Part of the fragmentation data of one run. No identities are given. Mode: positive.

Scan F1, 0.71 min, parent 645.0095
645.017 | 68,
565.428 | 80,
500.349 | 73,
460.961 | 68,
459.896 | 100,
459.043 | 84,
444.221 | 73,
415.407 | 77,
412.914 | 68,
250.937 | 68

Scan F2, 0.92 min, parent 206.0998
189.073 | 13,
188.070 | 100,
170.060 | 5,
159.092 | 3,
147.062 | 4,
146.059 | 29,
144.079 | 10,
143.072 | 3,
132.081 | 5,
118.065 | 9

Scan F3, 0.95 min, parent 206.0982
189.072 | 9,
188.071 | 100,
170.056 | 6,
159.092 | 11,
147.065 | 4,
146.059 | 33,
144.081 | 9,
143.072 | 3,
130.068 | 3,
118.064 | 11

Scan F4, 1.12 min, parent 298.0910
298.095 | 23,
287.043 | 8,
258.929 | 8,
225.043 | 8,
163.044 | 8,
147.114 | 6,
143.004 | 7,
138.062 | 12,
136.062 | 100,
92.020 | 6

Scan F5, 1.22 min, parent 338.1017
310.916 | 72,
275.886 | 77,
275.214 | 70,
260.958 | 58,
259.046 | 58,
236.999 | 91,
195.018 | 72,
193.037 | 60,
168.861 | 60,
131.001 | 100

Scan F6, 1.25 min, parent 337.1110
337.106 | 100,
331.212 | 8,
319.200 | 7,
275.082 | 7,
255.062 | 5,
240.133 | 6,
211.208 | 7,
196.004 | 7,
189.125 | 6,
110.068 | 6

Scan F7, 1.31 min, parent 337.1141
332.227 | 52,
331.769 | 40,
331.216 | 100,
293.853 | 38,
288.905 | 43,
272.080 | 44,
253.033 | 44,
247.992 | 70,
233.985 | 41,
226.044 | 44

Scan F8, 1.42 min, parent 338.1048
338.107 | 100,
331.210 | 55,
331.117 | 37,
312.909 | 34,
309.121 | 64,
301.076 | 36,
248.962 | 38,
241.037 | 39,
170.952 | 32,
130.033 | 32

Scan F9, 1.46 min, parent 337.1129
302.885 | 79,
296.907 | 61,
296.018 | 76,
291.946 | 100,
257.254 | 50,
244.904 | 50,
240.162 | 53,
208.915 | 55,
201.002 | 53,
154.939 | 50

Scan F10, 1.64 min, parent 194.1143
194.117 | 100,
182.960 | 9,
179.107 | 9,
169.011 | 8,
159.119 | 9,
135.041 | 34,
133.091 | 9,
133.044 | 6,
126.964 | 6,
118.940 | 5

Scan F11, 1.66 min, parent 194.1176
194.115 | 100,
173.067 | 13,
172.948 | 7,
171.960 | 8,
152.961 | 10,
144.006 | 7,
142.974 | 6,
136.048 | 6,
135.045 | 17,
129.001 | 13

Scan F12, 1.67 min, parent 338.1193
331.956 | 63,
299.154 | 87,
295.890 | 68,
285.915 | 66,
229.041 | 95,
207.043 | 92,
195.057 | 100,
192.033 | 66,
183.997 | 63,
120.078 | 63

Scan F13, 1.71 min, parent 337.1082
335.070 | 65,
295.979 | 54,
276.893 | 48,
218.988 | 67,
212.899 | 83,
209.073 | 56,
207.014 | 61,
178.115 | 50,
152.977 | 43,
130.065 | 100

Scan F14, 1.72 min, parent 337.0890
312.926 | 62,
302.084 | 100,
280.165 | 74,
275.911 | 67,
268.910 | 64,
250.939 | 64,
243.051 | 64,
235.044 | 59,
176.991 | 59,
155.005 | 64

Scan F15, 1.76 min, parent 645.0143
645.019 | 100,
557.300 | 83,
535.578 | 77,
507.605 | 94,
504.034 | 83,
440.918 | 86,
381.117 | 83,
367.921 | 91,
347.916 | 89,
138.054 | 80

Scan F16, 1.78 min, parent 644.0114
644.013 | 100,
641.345 | 9,
621.172 | 9,
583.122 | 9,
552.433 | 8,
526.908 | 8,
514.398 | 8,
428.035 | 8,
347.693 | 11,
253.963 | 8

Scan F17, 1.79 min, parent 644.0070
644.013 | 100,
641.027 | 7,
531.374 | 5,
527.267 | 5,
511.816 | 6,
510.126 | 6,
448.337 | 6,
429.960 | 6,
407.084 | 6,
169.023 | 6

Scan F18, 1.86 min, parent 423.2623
423.258 | 100,
329.054 | 7,
311.188 | 7,
310.174 | 25,
233.985 | 7,
213.124 | 60,
212.155 | 7,
211.144 | 21,
183.149 | 9,
126.048 | 7

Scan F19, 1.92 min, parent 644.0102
644.008 | 100,
583.098 | 9,
529.304 | 10,
511.985 | 8,
481.581 | 11,
473.060 | 11,
457.972 | 8,
448.430 | 9,
352.432 | 9,
308.065 | 8

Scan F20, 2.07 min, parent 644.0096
644.013 | 100,
641.005 | 11,
622.016 | 6,
562.536 | 7,
429.444 | 7,
396.127 | 8,
386.974 | 7,
380.810 | 7,
373.087 | 6,
216.948 | 8

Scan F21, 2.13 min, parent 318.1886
318.189 | 100,
275.890 | 11,
207.974 | 9,
194.797 | 15,
157.087 | 24,
138.103 | 10,
132.976 | 9,
114.955 | 11,
86.031 | 11,
85.030 | 9

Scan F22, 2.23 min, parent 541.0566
472.984 | 6,
364.078 | 7,
331.991 | 6,
273.031 | 14,
272.031 | 18,
271.030 | 100,
190.023 | 6,
156.013 | 34,
116.028 | 5,
92.054 | 6

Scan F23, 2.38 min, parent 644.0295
641.525 | 92,
627.342 | 62,
577.471 | 73,
551.936 | 65,
525.401 | 100,
506.582 | 79,
495.533 | 63,
468.139 | 67,
342.034 | 63,
215.139 | 69

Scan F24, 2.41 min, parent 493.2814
493.284 | 100,
491.272 | 7,
476.252 | 9,
464.279 | 10,
450.247 | 7,
385.960 | 7,
265.086 | 10,
251.070 | 7,
212.175 | 8,
155.116 | 16

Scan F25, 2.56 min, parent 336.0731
305.988 | 55,
282.091 | 40,
236.061 | 41,
234.973 | 53,
234.041 | 58,
229.061 | 50,
216.039 | 73,
215.102 | 36,
207.013 | 36,
142.121 | 100

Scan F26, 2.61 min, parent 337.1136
327.133 | 68,
317.154 | 63,
306.096 | 71,
305.131 | 76,
250.098 | 71,
239.957 | 71,
238.068 | 63,
219.983 | 87,
144.955 | 63,
110.072 | 100

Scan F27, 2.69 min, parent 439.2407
439.241 | 25,
294.205 | 13,
293.200 | 11,
292.202 | 89,
275.170 | 24,
221.125 | 18,
206.114 | 13,
205.113 | 13,
204.103 | 55,
147.043 | 100

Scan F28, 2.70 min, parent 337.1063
337.108 | 100,
335.212 | 8,
335.043 | 7,
321.113 | 7,
313.710 | 14,
282.932 | 9,
219.009 | 7,
200.066 | 7,
193.088 | 6,
85.020 | 6

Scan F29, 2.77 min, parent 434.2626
421.034 | 15,
396.230 | 18,
321.689 | 12,
292.203 | 37,
274.188 | 9,
221.129 | 10,
204.103 | 52,
203.128 | 10,
147.044 | 100,
119.048 | 15

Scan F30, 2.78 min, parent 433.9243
433.926 | 7,
396.229 | 13,
292.203 | 32,
275.174 | 16,
221.131 | 10,
204.101 | 41,
202.128 | 7,
147.044 | 100,
119.051 | 11,
86.098 | 11

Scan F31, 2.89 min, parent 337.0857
331.211 | 98,
310.084 | 100,
278.071 | 65,
216.177 | 65,
212.931 | 63,
208.101 | 59,
169.016 | 61,
147.045 | 70,
141.050 | 54,
126.049 | 59

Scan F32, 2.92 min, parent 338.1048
315.102 | 58,
293.982 | 62,
240.107 | 93,
233.044 | 62,
227.018 | 73,
193.046 | 56,
147.047 | 100,
126.058 | 78,
111.047 | 64,
98.959 | 62

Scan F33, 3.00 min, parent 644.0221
588.619 | 65,
560.595 | 65,
502.583 | 65,
455.736 | 100,
415.068 | 71,
319.114 | 69,
301.994 | 61,
277.957 | 67,
274.153 | 61,
166.085 | 73

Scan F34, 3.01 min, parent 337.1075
337.103 | 100,
333.368 | 6,
330.968 | 8,
308.190 | 11,
296.026 | 8,
290.127 | 6,
280.099 | 6,
250.947 | 8,
244.961 | 7,
120.079 | 6

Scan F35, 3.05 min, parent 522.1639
481.392 | 5,
430.329 | 4,
346.097 | 6,
345.112 | 4,
265.153 | 6,
178.053 | 4,
177.054 | 100,
177.017 | 7,
149.060 | 5,
145.029 | 19

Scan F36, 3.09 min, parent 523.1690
521.163 | 12,
440.942 | 7,
345.107 | 9,
341.305 | 7,
265.152 | 13,
180.070 | 8,
178.058 | 22,
177.054 | 100,
145.030 | 19,
89.037 | 8

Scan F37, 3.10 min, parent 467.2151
467.210 | 100,
422.001 | 10,
418.995 | 9,
418.909 | 10,
311.093 | 10,
278.154 | 9,
263.899 | 9,
192.115 | 9,
187.962 | 8,
129.101 | 8

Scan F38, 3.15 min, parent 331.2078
331.207 | 100,
329.194 | 19,
314.219 | 9,
312.995 | 9,
307.912 | 8,
292.155 | 8,
285.187 | 8,
284.110 | 9,
278.082 | 11,
151.010 | 11

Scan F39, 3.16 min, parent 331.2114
329.199 | 100,
311.037 | 26,
297.082 | 21,
292.064 | 35,
290.984 | 23,
289.945 | 31,
260.928 | 27,
145.066 | 27,
130.058 | 22,
127.034 | 21

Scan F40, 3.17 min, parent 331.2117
331.209 | 100,
329.193 | 21,
324.665 | 8,
312.120 | 8,
307.160 | 9,
288.977 | 7,
283.111 | 11,
242.930 | 8,
241.100 | 10,
199.122 | 8

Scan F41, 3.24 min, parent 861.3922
861.388 | 100,
740.813 | 13,
706.515 | 12,
629.466 | 13,
497.153 | 10,
490.519 | 9,
400.104 | 9,
366.140 | 10,
364.432 | 11,
86.099 | 15

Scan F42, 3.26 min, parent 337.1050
337.104 | 100,
335.169 | 8,
327.202 | 9,
231.982 | 9,
210.950 | 8,
203.003 | 8,
195.019 | 8,
179.010 | 8,
147.045 | 7,
120.079 | 10

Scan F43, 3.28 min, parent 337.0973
335.174 | 70,
331.234 | 97,
300.158 | 88,
295.100 | 73,
277.108 | 100,
275.075 | 79,
267.112 | 100,
229.851 | 82,
170.999 | 73,
158.022 | 76

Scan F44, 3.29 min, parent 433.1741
433.178 | 100,
413.490 | 8,
392.448 | 9,
336.084 | 9,
333.000 | 8,
315.359 | 8,
220.150 | 9,
183.053 | 11,
182.120 | 9,
175.085 | 8

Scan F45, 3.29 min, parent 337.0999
337.104 | 100,
325.109 | 8,
316.208 | 8,
303.251 | 8,
246.902 | 8,
242.104 | 8,
239.080 | 8,
177.054 | 8,
147.041 | 11,
137.133 | 9

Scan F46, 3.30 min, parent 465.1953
465.200 | 100,
444.217 | 7,
404.434 | 6,
387.232 | 8,
373.005 | 7,
360.670 | 7,
359.881 | 7,
337.200 | 10,
249.009 | 7,
105.044 | 6

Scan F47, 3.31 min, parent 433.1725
433.176 | 100,
402.938 | 10,
390.255 | 8,
384.180 | 8,
337.198 | 7,
332.996 | 8,
303.885 | 7,
250.935 | 7,
195.110 | 8,
176.023 | 7

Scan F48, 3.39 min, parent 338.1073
338.108 | 100,
324.185 | 26,
314.935 | 22,
313.025 | 24,
312.967 | 23,
301.942 | 29,
252.019 | 31,
212.029 | 23,
191.117 | 25,
142.019 | 21

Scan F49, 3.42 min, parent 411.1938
266.154 | 6,
265.153 | 30,
261.126 | 9,
236.149 | 7,
235.143 | 21,
178.058 | 15,
177.054 | 100,
149.057 | 8,
147.043 | 31,
145.031 | 11

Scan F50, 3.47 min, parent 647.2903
644.008 | 66,
557.094 | 100,
497.068 | 69,
441.092 | 57,
423.083 | 78,
363.061 | 52,
279.049 | 59,
261.021 | 58,
237.024 | 47,
97.029 | 48

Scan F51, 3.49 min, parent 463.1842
463.186 | 100,
431.040 | 11,
393.883 | 8,
391.048 | 12,
367.976 | 9,
303.671 | 9,
277.155 | 8,
233.089 | 9,
203.093 | 7,
185.037 | 8

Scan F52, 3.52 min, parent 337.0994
337.101 | 100,
328.997 | 6,
324.138 | 8,
321.022 | 7,
305.277 | 9,
283.047 | 6,
281.759 | 8,
257.795 | 8,
187.081 | 7,
112.981 | 11

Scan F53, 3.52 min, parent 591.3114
591.318 | 69,
530.096 | 8,
528.109 | 8,
496.384 | 8,
344.168 | 26,
343.165 | 100,
304.889 | 9,
297.165 | 9,
291.104 | 8,
164.070 | 9

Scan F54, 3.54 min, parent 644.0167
644.012 | 100,
629.201 | 11,
626.572 | 10,
617.025 | 10,
552.274 | 10,
547.969 | 16,
544.525 | 13,
459.996 | 10,
320.987 | 10,
218.006 | 11

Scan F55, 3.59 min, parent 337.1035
337.107 | 100,
331.221 | 11,
330.917 | 10,
325.138 | 10,
324.893 | 9,
323.047 | 9,
285.026 | 12,
208.072 | 8,
167.026 | 12,
112.088 | 8

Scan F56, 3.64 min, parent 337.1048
337.104 | 100,
292.978 | 6,
271.073 | 8,
255.082 | 6,
229.083 | 6,
216.896 | 7,
200.157 | 8,
172.020 | 9,
149.015 | 6,
142.071 | 10

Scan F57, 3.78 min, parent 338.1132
331.180 | 66,
317.992 | 100,
301.918 | 76,
296.031 | 73,
242.883 | 90,
229.135 | 88,
223.012 | 68,
216.022 | 85,
187.013 | 83,
112.114 | 63

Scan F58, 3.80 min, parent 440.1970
383.043 | 6,
325.084 | 6,
323.093 | 8,
310.136 | 7,
237.976 | 7,
179.061 | 8,
178.061 | 16,
177.056 | 100,
145.028 | 19,
95.088 | 8

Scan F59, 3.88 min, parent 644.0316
641.727 | 83,
625.701 | 94,
608.648 | 100,
563.014 | 86,
478.824 | 97,
470.069 | 86,
443.365 | 86,
338.890 | 92,
239.120 | 81,
140.059 | 81

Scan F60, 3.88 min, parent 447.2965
447.294 | 100,
441.076 | 9,
429.135 | 8,
424.158 | 8,
411.356 | 10,
380.717 | 8,
243.930 | 7,
222.100 | 8,
214.080 | 9,
99.991 | 9

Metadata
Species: Homo sapiens
MS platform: impact
Sample: clinical group: healthy; time: day 0; method: C18 reverse phase, ESI positive, Maxis Impact HD; material: feces; extract: ethanol-water (9:1)
Project: Malawi Legume Study
